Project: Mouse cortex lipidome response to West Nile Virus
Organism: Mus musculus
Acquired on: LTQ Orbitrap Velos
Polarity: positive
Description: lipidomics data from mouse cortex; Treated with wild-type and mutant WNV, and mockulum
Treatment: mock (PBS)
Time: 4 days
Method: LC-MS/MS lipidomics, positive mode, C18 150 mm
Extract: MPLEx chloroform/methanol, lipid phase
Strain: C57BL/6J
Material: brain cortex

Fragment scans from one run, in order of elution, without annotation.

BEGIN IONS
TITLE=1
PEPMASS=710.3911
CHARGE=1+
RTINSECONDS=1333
184.101 264
207.941 170
294.323 271
369.372 466
407.288 536
526.531 722
587.490 594
611.550 341
612.846 412
651.489 297
654.435 605
666.552 472
667.322 380
692.747 999
END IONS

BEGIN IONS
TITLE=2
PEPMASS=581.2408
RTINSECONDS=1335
239.047 25
337.024 103
393.086 221
394.089 26
469.118 98
525.180 636
526.184 138
581.242 999
END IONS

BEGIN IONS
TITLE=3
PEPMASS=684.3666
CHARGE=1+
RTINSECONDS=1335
337.026 57
338.028 65
393.085 100
394.087 102
395.088 66
469.104 38
470.111 58
471.119 61
526.180 199
527.186 377
581.234 62
582.246 318
583.248 999
639.307 125
END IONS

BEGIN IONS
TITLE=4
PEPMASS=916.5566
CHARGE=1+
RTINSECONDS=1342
393.084 50
469.123 33
525.176 251
526.166 36
581.240 999
637.303 258
END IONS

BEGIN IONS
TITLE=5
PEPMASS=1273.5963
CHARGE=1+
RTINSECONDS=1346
525.220 110
581.294 419
637.285 999
END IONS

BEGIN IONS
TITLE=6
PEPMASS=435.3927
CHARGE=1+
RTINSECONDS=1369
154.054 450
171.078 999
322.941 33
400.385 45
417.317 76
418.380 716
419.075 44
END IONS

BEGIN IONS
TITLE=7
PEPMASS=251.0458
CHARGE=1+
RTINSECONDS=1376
95.001 67
125.052 125
135.121 243
154.832 78
175.028 289
180.096 78
181.007 94
193.197 381
205.049 138
206.188 158
209.119 400
222.203 187
223.140 265
233.147 999
END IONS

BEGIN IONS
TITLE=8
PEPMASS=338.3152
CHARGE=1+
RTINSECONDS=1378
115.110 194
153.075 318
166.176 173
170.953 218
191.114 408
210.996 181
214.012 109
223.189 110
268.089 117
274.074 138
282.049 278
283.198 147
303.321 999
320.145 380
END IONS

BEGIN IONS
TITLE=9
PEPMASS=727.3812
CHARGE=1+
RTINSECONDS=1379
118.928 50
184.073 190
219.171 98
240.929 53
313.118 73
369.181 398
476.362 58
547.295 51
557.209 137
576.725 49
613.268 711
669.330 999
673.429 53
727.376 77
END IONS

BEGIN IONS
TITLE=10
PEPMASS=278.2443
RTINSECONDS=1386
137.033 31
149.177 68
161.108 39
180.136 47
182.165 69
220.125 41
243.200 292
260.195 141
261.166 999
END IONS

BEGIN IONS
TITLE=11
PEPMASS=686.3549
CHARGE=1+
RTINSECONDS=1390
392.286 134
401.804 175
511.469 287
515.541 132
525.604 191
563.759 161
565.430 161
583.355 873
626.360 314
630.168 147
644.535 221
667.509 161
668.377 999
669.052 289
END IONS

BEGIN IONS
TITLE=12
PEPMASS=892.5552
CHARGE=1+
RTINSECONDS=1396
637.219 999
707.641 82
751.325 36
805.559 70
818.775 32
833.573 155
856.628 55
874.689 185
875.649 52
END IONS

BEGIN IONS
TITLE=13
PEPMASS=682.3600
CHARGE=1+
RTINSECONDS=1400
465.408 238
540.289 206
541.261 314
574.740 248
583.805 323
597.115 429
623.486 805
637.273 972
639.487 467
645.565 212
651.370 326
664.145 999
665.172 220
670.291 195
END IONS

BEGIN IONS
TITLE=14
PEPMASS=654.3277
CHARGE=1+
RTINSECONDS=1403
295.192 252
305.338 241
421.363 390
465.415 999
483.694 231
556.653 902
567.194 568
569.039 293
594.126 472
610.985 432
635.648 479
636.529 944
638.459 666
639.258 221
END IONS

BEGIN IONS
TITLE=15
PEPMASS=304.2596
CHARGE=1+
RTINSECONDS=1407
259.230 999
END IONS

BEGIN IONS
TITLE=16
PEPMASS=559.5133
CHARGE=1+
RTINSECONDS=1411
418.256 287
443.469 55
461.355 129
474.304 89
476.434 47
483.423 50
499.291 137
501.405 64
503.323 55
514.402 141
515.374 76
541.361 999
542.470 329
550.457 483
END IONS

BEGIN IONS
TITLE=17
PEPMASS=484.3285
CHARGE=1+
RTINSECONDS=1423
341.304 259
342.308 171
343.310 999
END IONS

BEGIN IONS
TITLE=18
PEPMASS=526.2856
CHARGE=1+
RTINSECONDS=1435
167.979 283
465.234 999
483.245 40
526.287 629
END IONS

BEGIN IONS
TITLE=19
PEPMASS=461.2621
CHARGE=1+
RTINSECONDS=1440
123.026 41
341.241 390
343.151 37
363.323 48
378.349 51
401.258 36
416.343 31
443.327 953
444.361 330
445.091 42
461.258 999
END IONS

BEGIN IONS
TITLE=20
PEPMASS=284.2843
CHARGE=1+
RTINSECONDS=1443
247.257 54
248.238 143
249.214 514
266.244 258
267.248 999
END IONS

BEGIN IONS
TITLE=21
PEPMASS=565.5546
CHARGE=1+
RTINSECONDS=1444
266.308 39
282.276 554
283.274 999
284.270 538
547.478 30
END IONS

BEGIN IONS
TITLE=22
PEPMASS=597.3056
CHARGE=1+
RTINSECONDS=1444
317.226 67
318.233 43
326.201 37
340.299 33
341.304 140
342.307 296
350.204 55
455.135 999
491.858 35
511.489 32
END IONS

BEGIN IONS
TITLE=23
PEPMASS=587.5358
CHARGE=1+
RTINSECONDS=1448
304.288 291
305.215 996
306.350 453
341.251 419
342.335 438
396.377 999
447.214 535
489.394 220
499.420 290
527.360 590
542.321 364
545.293 280
569.449 931
570.476 834
END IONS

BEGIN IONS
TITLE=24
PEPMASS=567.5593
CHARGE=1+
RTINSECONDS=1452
342.010 138
367.414 141
402.408 127
403.170 174
425.350 541
426.390 506
495.442 392
524.784 204
531.477 322
549.487 999
550.461 225
552.391 130
559.478 138
561.673 284
END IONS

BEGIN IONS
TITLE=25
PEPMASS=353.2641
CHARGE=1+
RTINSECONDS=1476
165.052 809
213.203 193
308.995 999
END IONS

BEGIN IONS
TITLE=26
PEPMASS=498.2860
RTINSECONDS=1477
216.971 800
304.174 391
311.116 179
377.182 194
404.392 341
417.504 282
425.145 200
435.369 994
440.476 316
442.108 265
453.403 548
468.050 327
480.783 999
481.477 610
END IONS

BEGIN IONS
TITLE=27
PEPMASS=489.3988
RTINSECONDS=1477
128.953 14
249.115 15
250.118 14
457.372 7
489.402 999
END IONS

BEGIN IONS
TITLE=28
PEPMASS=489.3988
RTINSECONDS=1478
187.112 7
384.322 9
401.162 15
402.281 7
433.063 13
454.316 6
457.363 11
471.475 36
472.373 52
473.272 14
489.396 999
END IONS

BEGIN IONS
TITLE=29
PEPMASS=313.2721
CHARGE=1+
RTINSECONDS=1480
81.116 142
83.096 181
85.074 66
95.079 278
109.094 202
111.049 69
123.072 169
125.136 66
137.170 154
151.146 85
221.272 105
239.234 761
257.232 999
313.269 916
END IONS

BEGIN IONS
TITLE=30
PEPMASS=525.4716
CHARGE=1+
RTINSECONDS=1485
435.371 999
436.112 30
465.371 46
467.327 48
469.191 77
480.382 59
493.448 70
507.352 133
508.370 84
END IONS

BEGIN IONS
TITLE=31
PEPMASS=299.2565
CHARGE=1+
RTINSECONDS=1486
94.981 90
135.092 50
137.105 59
187.101 167
197.145 156
199.182 185
211.129 999
213.095 174
215.124 99
227.045 185
239.068 137
253.155 147
281.270 480
282.236 502
END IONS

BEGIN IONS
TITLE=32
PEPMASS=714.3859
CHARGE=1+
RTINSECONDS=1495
529.475 43
572.404 35
573.575 34
613.261 157
615.523 39
629.157 53
633.083 34
668.759 115
669.395 999
670.352 55
671.328 53
672.005 47
695.730 49
696.557 145
END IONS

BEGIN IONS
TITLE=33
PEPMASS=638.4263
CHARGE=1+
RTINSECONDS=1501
128.954 80
167.980 113
337.022 83
353.187 209
354.191 264
393.085 127
394.090 108
465.234 150
525.176 119
526.179 414
526.283 187
581.235 151
582.238 999
582.317 142
END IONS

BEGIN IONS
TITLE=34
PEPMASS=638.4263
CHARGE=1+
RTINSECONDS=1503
465.329 44
526.238 331
581.258 123
582.277 999
583.184 45
595.339 37
END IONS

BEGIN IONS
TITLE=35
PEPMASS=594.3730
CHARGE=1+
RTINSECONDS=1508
172.129 146
237.178 484
338.137 192
339.932 999
341.322 139
440.417 262
464.529 189
492.334 110
509.043 133
524.547 246
558.633 143
575.676 437
576.488 329
577.303 167
END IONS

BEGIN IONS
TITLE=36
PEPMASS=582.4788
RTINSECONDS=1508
301.211 999
526.173 65
END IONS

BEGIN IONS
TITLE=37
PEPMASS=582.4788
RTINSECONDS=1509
301.253 92
304.246 42
341.277 44
441.907 79
449.877 60
497.108 44
502.565 132
524.591 52
525.401 155
526.259 999
527.306 201
563.349 42
564.487 59
565.415 65
END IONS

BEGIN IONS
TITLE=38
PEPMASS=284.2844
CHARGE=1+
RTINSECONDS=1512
247.218 68
248.204 136
249.230 527
266.162 195
267.214 999
END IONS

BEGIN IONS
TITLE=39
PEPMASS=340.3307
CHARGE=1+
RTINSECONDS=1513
83.102 305
197.038 338
200.122 156
211.105 585
265.239 283
266.924 947
269.259 999
281.249 323
297.338 558
298.296 475
END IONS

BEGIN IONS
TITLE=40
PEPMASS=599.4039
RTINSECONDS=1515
219.174 840
220.177 999
221.180 377
344.202 50
END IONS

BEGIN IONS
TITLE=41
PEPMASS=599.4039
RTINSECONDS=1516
220.222 520
221.204 266
311.286 249
313.227 441
343.178 251
344.302 252
381.221 208
511.441 335
525.363 210
543.229 443
563.486 244
567.398 198
581.370 999
582.443 522
END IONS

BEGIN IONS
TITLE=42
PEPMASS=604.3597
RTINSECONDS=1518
166.005 136
166.981 33
167.983 15
241.223 9
242.136 23
265.251 10
326.209 77
384.167 164
385.182 293
386.175 163
604.368 999
END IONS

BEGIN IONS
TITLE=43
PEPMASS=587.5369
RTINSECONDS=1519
235.226 85
309.232 119
425.327 97
427.265 102
455.322 85
489.404 273
499.375 190
502.225 137
531.302 131
541.588 95
542.383 85
552.414 88
569.498 999
570.513 533
END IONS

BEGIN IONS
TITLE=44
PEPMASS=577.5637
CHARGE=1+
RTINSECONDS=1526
239.271 406
247.297 209
265.295 897
295.220 493
296.258 293
321.248 257
392.307 277
393.348 383
489.502 142
514.521 307
517.250 263
532.468 230
559.534 999
560.412 158
END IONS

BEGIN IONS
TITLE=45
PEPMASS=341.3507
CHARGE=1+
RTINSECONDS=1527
83.093 99
110.080 78
197.109 84
207.006 90
269.148 539
270.219 414
278.123 135
281.064 155
282.333 268
283.270 179
301.063 259
324.269 999
325.386 203
END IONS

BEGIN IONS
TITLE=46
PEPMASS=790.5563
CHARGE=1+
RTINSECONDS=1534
184.123 65
465.226 84
495.442 90
605.661 999
649.604 290
667.544 91
692.653 81
703.535 154
705.446 70
746.293 93
747.492 339
772.536 320
773.615 224
790.551 862
END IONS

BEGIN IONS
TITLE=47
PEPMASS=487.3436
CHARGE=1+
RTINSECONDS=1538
205.983 40
282.222 73
348.277 62
404.265 242
405.261 45
445.245 74
469.328 41
470.332 999
471.338 284
END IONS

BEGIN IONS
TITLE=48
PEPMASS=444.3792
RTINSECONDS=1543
301.364 132
303.250 76
311.295 395
360.257 79
367.369 160
381.222 108
384.336 240
399.243 999
400.056 290
408.158 80
416.130 158
426.353 343
427.383 427
444.378 945
END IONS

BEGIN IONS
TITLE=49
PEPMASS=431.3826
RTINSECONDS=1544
98.984 999
208.953 407
210.950 157
318.921 34
320.919 84
END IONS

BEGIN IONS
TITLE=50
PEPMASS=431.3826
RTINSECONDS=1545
173.135 66
208.954 154
210.932 78
244.085 186
318.886 488
319.937 31
320.901 999
321.937 39
343.090 47
413.288 67
END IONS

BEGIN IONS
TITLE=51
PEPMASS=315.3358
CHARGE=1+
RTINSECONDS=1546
171.161 117
183.151 162
187.115 470
195.237 122
227.105 144
231.113 137
241.149 257
255.178 496
259.155 143
269.300 404
270.172 264
279.253 357
280.270 294
297.155 999
END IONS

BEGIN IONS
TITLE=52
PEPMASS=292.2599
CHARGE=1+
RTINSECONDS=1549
103.881 50
107.019 68
110.060 65
141.941 48
154.912 58
159.037 58
186.910 64
204.169 58
207.139 57
222.161 248
272.184 60
274.216 77
275.198 96
292.261 999
END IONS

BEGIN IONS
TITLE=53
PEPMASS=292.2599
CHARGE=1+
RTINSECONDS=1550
138.071 138
158.113 124
170.073 212
182.104 123
208.121 203
217.105 116
222.171 208
231.990 239
234.127 188
236.118 136
246.219 179
247.142 213
274.185 999
275.212 977
END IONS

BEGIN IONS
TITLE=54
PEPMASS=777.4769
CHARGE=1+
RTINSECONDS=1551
553.452 95
619.502 80
634.733 114
640.364 124
679.585 93
692.420 148
696.462 999
710.324 79
712.514 67
716.107 88
717.988 76
719.369 76
759.544 194
760.479 76
END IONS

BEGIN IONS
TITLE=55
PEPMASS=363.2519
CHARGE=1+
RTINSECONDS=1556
148.993 162
157.163 41
195.024 51
211.061 76
223.164 171
225.196 39
237.144 36
247.029 999
251.225 47
265.210 143
281.031 47
307.194 132
317.263 43
345.336 399
END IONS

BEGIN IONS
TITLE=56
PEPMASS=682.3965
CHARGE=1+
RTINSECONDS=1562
353.187 289
525.216 70
581.279 496
637.341 999
END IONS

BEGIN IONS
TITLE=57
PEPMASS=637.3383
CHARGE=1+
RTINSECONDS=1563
165.031 153
241.062 81
297.125 132
353.187 999
525.219 268
581.280 967
637.342 873
END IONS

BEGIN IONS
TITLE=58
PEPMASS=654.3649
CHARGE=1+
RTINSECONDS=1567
145.045 261
234.098 259
370.181 356
388.333 286
415.326 480
509.327 240
544.385 304
548.415 243
570.285 248
593.277 744
594.169 622
610.300 831
612.134 444
636.154 999
END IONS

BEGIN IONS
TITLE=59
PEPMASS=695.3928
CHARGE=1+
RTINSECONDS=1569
115.075 40
117.090 72
133.086 34
184.073 65
339.298 34
353.187 228
581.276 381
637.340 999
695.392 101
END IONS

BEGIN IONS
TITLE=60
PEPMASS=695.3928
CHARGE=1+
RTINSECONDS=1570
427.343 31
428.277 30
429.165 33
456.159 36
477.334 34
546.611 32
551.544 65
571.509 57
597.472 124
632.132 31
637.292 999
638.264 35
652.459 38
END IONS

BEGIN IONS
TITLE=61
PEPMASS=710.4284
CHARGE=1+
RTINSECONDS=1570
353.186 224
525.217 35
569.410 33
581.277 385
637.340 999
710.436 86
END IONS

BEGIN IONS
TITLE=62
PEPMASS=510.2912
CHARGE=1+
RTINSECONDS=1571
167.979 446
449.239 999
467.250 44
510.292 589
END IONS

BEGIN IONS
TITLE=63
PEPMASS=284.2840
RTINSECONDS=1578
143.025 32
164.166 43
171.116 33
185.141 38
199.229 45
213.175 34
227.228 41
247.186 64
248.199 468
249.197 481
266.232 994
267.220 999
END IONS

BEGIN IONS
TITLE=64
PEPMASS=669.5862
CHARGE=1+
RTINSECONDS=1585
236.032 66
280.259 103
298.354 215
307.035 66
361.194 87
390.269 128
483.305 77
571.591 393
586.426 65
609.648 179
611.554 187
613.393 999
651.408 357
652.469 76
END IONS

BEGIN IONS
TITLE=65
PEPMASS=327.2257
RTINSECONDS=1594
137.143 83
175.042 142
178.953 70
193.142 74
197.103 95
227.159 65
239.234 53
251.030 999
263.331 59
265.202 65
281.204 716
282.299 108
309.273 458
310.209 122
END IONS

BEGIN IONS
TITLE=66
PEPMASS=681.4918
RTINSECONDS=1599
377.165 223
459.675 96
539.425 85
561.672 132
596.121 168
623.462 83
636.380 100
637.447 75
638.595 96
650.686 64
663.557 415
664.539 135
673.225 103
681.484 999
END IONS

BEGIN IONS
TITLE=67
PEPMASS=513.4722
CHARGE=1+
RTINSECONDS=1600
230.093 999
327.227 42
428.375 80
437.450 36
450.468 58
452.388 35
453.199 66
455.265 123
457.340 40
468.458 148
469.472 55
495.366 267
496.396 154
504.917 66
END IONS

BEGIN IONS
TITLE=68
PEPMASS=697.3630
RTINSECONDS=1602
109.101 41
115.074 36
117.091 44
120.966 155
525.177 37
577.518 579
599.499 553
637.303 999
638.303 75
652.353 42
697.369 35
END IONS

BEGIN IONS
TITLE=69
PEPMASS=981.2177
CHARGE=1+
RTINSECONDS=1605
697.122 191
716.652 999
717.654 280
727.740 178
732.114 170
856.379 199
895.609 288
896.632 733
919.427 172
921.717 257
922.638 251
944.525 874
962.560 688
963.760 316
END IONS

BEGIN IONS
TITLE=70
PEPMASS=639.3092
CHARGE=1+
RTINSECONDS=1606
147.117 146
148.120 84
260.992 70
308.111 25
337.023 195
338.026 175
339.028 102
393.085 245
394.089 381
395.091 246
450.152 32
451.154 26
470.120 25
639.311 999
END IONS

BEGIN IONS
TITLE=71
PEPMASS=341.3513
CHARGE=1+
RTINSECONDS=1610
153.069 138
239.167 86
255.991 96
257.321 126
267.223 236
269.293 134
283.234 151
285.297 278
296.322 227
299.245 100
306.177 149
310.347 104
323.245 999
324.195 155
END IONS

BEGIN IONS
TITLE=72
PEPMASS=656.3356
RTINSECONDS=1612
159.095 299
341.238 306
350.793 312
390.121 315
515.400 320
558.506 815
570.401 306
571.044 608
571.980 352
612.534 513
613.915 317
626.338 309
638.474 999
639.474 748
END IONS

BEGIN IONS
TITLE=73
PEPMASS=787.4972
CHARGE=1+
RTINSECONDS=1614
184.136 90
221.186 81
239.049 74
468.322 74
524.474 141
548.473 160
549.492 265
653.904 81
689.525 185
703.286 76
742.647 67
744.667 164
769.499 999
780.078 68
END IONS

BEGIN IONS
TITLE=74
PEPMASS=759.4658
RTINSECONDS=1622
217.084 92
219.078 214
468.177 275
504.136 34
524.255 999
574.166 46
605.529 61
630.189 698
686.231 190
741.291 49
742.382 106
END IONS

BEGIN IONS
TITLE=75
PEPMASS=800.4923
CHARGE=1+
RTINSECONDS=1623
562.305 360
579.302 53
659.741 131
660.563 71
715.563 56
716.227 92
726.789 80
727.452 71
740.282 100
742.494 54
757.362 59
768.616 54
782.560 999
783.618 52
END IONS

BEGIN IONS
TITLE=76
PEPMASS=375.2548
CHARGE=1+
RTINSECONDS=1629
170.053 137
205.982 285
292.206 428
358.208 999
END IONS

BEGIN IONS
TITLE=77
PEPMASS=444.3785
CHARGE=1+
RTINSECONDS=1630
113.081 101
195.165 156
209.118 99
303.174 183
305.354 100
311.330 506
339.295 154
358.830 244
387.307 123
399.366 259
426.346 635
427.299 999
428.221 257
429.256 142
END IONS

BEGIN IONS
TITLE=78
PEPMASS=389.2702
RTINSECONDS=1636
170.066 102
186.199 31
206.008 259
306.197 488
372.266 999
END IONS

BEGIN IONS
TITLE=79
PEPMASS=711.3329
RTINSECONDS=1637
249.209 238
425.419 324
436.797 235
444.112 423
569.687 399
590.484 226
591.588 266
612.712 555
613.490 999
626.103 556
644.930 233
651.091 620
653.286 284
693.450 826
END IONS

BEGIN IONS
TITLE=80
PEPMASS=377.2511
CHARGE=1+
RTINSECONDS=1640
170.087 108
172.195 40
195.135 35
208.073 221
294.138 484
359.222 60
360.187 999
END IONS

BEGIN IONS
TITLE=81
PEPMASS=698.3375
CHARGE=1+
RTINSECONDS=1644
494.031 35
558.432 41
579.533 40
600.551 270
601.651 80
614.246 57
654.299 999
655.174 32
656.521 59
680.599 32
681.455 79
END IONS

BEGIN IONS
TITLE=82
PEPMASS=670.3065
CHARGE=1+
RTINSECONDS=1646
373.668 292
402.280 262
404.441 358
466.549 224
529.353 419
569.465 275
573.503 999
586.075 546
599.551 281
612.760 246
613.363 259
627.455 374
652.420 293
653.629 379
END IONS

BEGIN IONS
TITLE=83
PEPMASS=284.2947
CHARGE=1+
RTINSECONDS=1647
136.117 31
142.170 37
157.091 31
164.214 37
178.187 42
199.181 36
213.206 43
247.271 71
248.212 575
249.200 468
265.196 41
266.227 999
267.227 967
END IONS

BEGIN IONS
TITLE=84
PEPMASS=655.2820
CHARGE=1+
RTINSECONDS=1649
99.026 49
101.022 38
329.097 66
330.100 88
331.093 105
409.063 42
410.066 76
411.061 134
487.095 57
542.160 165
543.158 619
598.222 159
599.221 999
655.284 316
END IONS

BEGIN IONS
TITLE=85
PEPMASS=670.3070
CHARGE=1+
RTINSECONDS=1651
474.352 147
482.319 184
487.925 233
507.281 165
530.376 166
568.214 165
584.893 491
609.535 170
611.684 155
613.632 574
614.511 999
626.255 272
651.574 216
652.527 373
END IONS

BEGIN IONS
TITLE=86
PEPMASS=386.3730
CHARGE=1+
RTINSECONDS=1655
91.051 189
97.065 387
109.064 369
114.144 190
128.953 673
164.920 363
184.780 209
206.073 999
221.176 188
274.918 201
304.180 340
325.330 266
368.338 340
370.228 595
END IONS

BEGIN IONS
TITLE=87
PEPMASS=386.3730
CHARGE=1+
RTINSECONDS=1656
160.088 106
179.187 139
220.256 271
242.229 156
283.221 112
295.257 105
300.995 418
326.196 237
328.398 192
329.358 202
341.315 567
344.140 144
368.266 999
369.380 243
END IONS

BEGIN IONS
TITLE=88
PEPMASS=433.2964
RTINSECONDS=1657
98.984 999
178.042 42
204.057 38
208.953 208
210.950 262
233.084 186
320.919 34
322.916 37
334.229 56
415.287 425
416.271 48
433.297 886
END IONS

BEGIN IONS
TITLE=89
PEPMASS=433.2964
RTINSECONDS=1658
208.912 51
210.955 46
233.053 47
318.979 74
320.906 581
322.909 430
415.287 999
416.277 64
END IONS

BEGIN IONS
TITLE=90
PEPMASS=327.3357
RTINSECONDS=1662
211.084 30
231.086 34
250.952 281
259.276 33
267.129 64
281.282 115
290.972 81
309.136 73
310.316 92
311.375 999
END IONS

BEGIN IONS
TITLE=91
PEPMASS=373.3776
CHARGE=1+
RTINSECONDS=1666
111.044 396
112.115 150
128.953 448
149.147 140
187.096 999
296.806 168
313.785 149
355.297 176
357.135 806
END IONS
